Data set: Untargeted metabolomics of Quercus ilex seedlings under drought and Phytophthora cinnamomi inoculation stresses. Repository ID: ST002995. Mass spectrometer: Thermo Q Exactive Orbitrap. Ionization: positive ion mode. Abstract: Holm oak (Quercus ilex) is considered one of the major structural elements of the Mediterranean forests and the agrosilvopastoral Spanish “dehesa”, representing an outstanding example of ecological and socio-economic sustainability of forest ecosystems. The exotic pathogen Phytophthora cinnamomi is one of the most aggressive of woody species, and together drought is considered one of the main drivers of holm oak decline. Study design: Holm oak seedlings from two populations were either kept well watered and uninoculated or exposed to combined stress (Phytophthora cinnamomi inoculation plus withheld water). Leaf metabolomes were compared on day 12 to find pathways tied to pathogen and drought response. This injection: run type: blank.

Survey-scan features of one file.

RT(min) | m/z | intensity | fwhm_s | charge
12.64 | 548.5028 | 1.3e7 | 3 | 1
12.65 | 134.9962 | 1.9e7 | 2 | -
12.66 | 125.9860 | 1.4e7 | 2 | -
12.66 | 152.9468 | 6.3e6 | 120 | 1
12.68 | 84.9595 | 2.7e7 | 1 | -
12.70 | 90.9765 | 2.9e7 | 1 | -
12.70 | 134.9962 | 2.0e7 | 3 | -
12.70 | 142.9478 | 1.8e7 | 66 | -
12.70 | 226.9510 | 1.4e7 | 121 | -
12.70 | 125.9860 | 1.4e7 | 3 | -
12.70 | 288.9216 | 7.5e6 | 122 | 1
12.70 | 184.9730 | 6.4e6 | 122 | -
12.70 | 173.0781 | 5.7e6 | 162 | -
12.70 | 137.0657 | 4.0e6 | 88 | 1
12.70 | 151.0812 | 2.7e6 | 70 | -
12.71 | 116.9857 | 1.9e8 | 3 | -
12.71 | 84.9595 | 2.8e7 | 3 | -
12.71 | 220.9341 | 9.6e6 | 117 | 1
12.72 | 90.9765 | 2.9e7 | 8 | -
12.72 | 151.0448 | 5.9e6 | 86 | -
12.72 | 167.0581 | 5.0e6 | 91 | -
12.73 | 87.0804 | 6.1e7 | 2 | -
12.73 | 125.9860 | 1.3e7 | 3 | -
12.73 | 236.9443 | 3.5e6 | 69 | -
12.73 | 236.0711 | 3.0e6 | 159 | 1
12.74 | 165.0605 | 3.3e7 | 83 | -
12.74 | 134.9962 | 2.0e7 | 3 | -
12.75 | 88.1119 | 7.7e6 | 138 | -
12.75 | 202.1798 | 3.8e6 | 139 | -
12.77 | 87.0803 | 5.5e7 | 2 | -
12.78 | 161.0292 | 4.7e6 | 91 | -
12.78 | 158.9638 | 2.1e7 | 126 | -
12.78 | 142.0347 | 1.3e7 | 92 | -
12.79 | 134.9962 | 2.0e7 | 3 | -
12.79 | 125.9860 | 1.4e7 | 3 | -
12.79 | 116.1431 | 2.5e6 | 129 | -
12.79 | 84.9595 | 2.9e7 | 2 | -
12.81 | 116.9857 | 2.0e8 | 5 | -
12.81 | 129.0520 | 8.0e6 | 129 | -
12.81 | 119.0187 | 3.6e6 | 87 | -
12.83 | 201.1095 | 1.7e8 | 111 | 1
12.83 | 185.1144 | 8.3e6 | 77 | -
12.86 | 166.0612 | 3.9e6 | 82 | -
12.87 | 84.9595 | 3.0e7 | 3 | -
12.87 | 90.9764 | 2.6e7 | 6 | 1
12.87 | 134.9962 | 2.0e7 | 4 | -
12.88 | 101.0081 | 1.6e7 | 84 | 1
12.88 | 183.0988 | 5.4e6 | 65 | -
12.89 | 133.0344 | 1.4e8 | 94 | 1
12.89 | 105.0395 | 5.3e6 | 88 | -
12.89 | 119.0551 | 4.0e6 | 83 | -
12.90 | 164.9297 | 1.0e7 | 72 | -
12.90 | 157.0832 | 3.4e6 | 128 | -
12.91 | 87.0803 | 6.2e7 | 2 | -
12.92 | 134.0351 | 1.8e7 | 93 | -
12.95 | 125.9860 | 1.5e7 | 5 | -
12.95 | 120.9659 | 4.9e6 | 67 | -
12.95 | 135.0321 | 2.5e7 | 105 | -
12.95 | 162.9911 | 3.2e6 | 162 | -
12.96 | 134.9962 | 2.2e7 | 5 | -
12.96 | 155.0675 | 1.9e7 | 63 | -
12.96 | 87.0803 | 7.4e7 | 5 | -
12.97 | 84.9595 | 3.6e7 | 3 | -
12.97 | 139.0727 | 5.1e6 | 64 | -
12.97 | 204.9182 | 2.6e6 | 49 | -
12.98 | 116.9857 | 2.5e8 | 10 | -
12.99 | 182.0287 | 4.0e6 | 58 | -
13.01 | 705.5814 | 1.1e7 | 9 | 1
13.01 | 246.9434 | 3.7e6 | 93 | -
13.02 | 164.9842 | 1.5e8 | 3 | -
13.02 | 87.0803 | 7.9e7 | 4 | -
13.03 | 84.9595 | 4.6e7 | 3 | -
13.03 | 216.9790 | 2.0e7 | 85 | -
13.03 | 174.0283 | 7.0e6 | 54 | 1
13.04 | 236.9064 | 2.8e6 | 13 | -
13.04 | 149.0181 | 2.9e6 | 34 | -
13.05 | 84.9595 | 5.5e7 | 2 | -
13.05 | 172.0322 | 9.4e6 | 59 | 1
13.05 | 168.9569 | 7.7e6 | 22 | -
13.06 | 116.9857 | 3.2e8 | 4 | 1
13.06 | 214.9625 | 2.5e6 | 39 | -
13.06 | 102.9700 | 5.3e6 | 24 | -
13.06 | 141.0022 | 3.0e6 | 48 | -
13.07 | 88.9908 | 4.6e6 | 99 | -
13.07 | 298.8769 | 2.6e6 | 9 | -
13.07 | 116.9856 | 3.2e8 | 3 | -
13.07 | 167.0224 | 1.1e7 | 99 | -
13.07 | 203.0587 | 2.7e6 | 17 | -
13.08 | 171.0331 | 1.1e7 | 55 | -
13.08 | 70.9802 | 6.6e6 | 27 | -
13.08 | 314.8869 | 4.3e6 | 10 | -
13.08 | 149.0119 | 4.3e8 | 98 | 1
13.08 | 173.0285 | 9.3e7 | 59 | -
13.08 | 181.0380 | 3.5e7 | 98 | -
13.08 | 166.9846 | 3.4e7 | 13 | -
13.08 | 158.0122 | 3.4e7 | 118 | 1
13.08 | 134.9962 | 3.0e7 | 15 | -
13.08 | 125.9860 | 2.2e7 | 16 | -
13.08 | 200.9832 | 2.1e7 | 48 | -
13.08 | 103.0065 | 1.9e7 | 84 | -
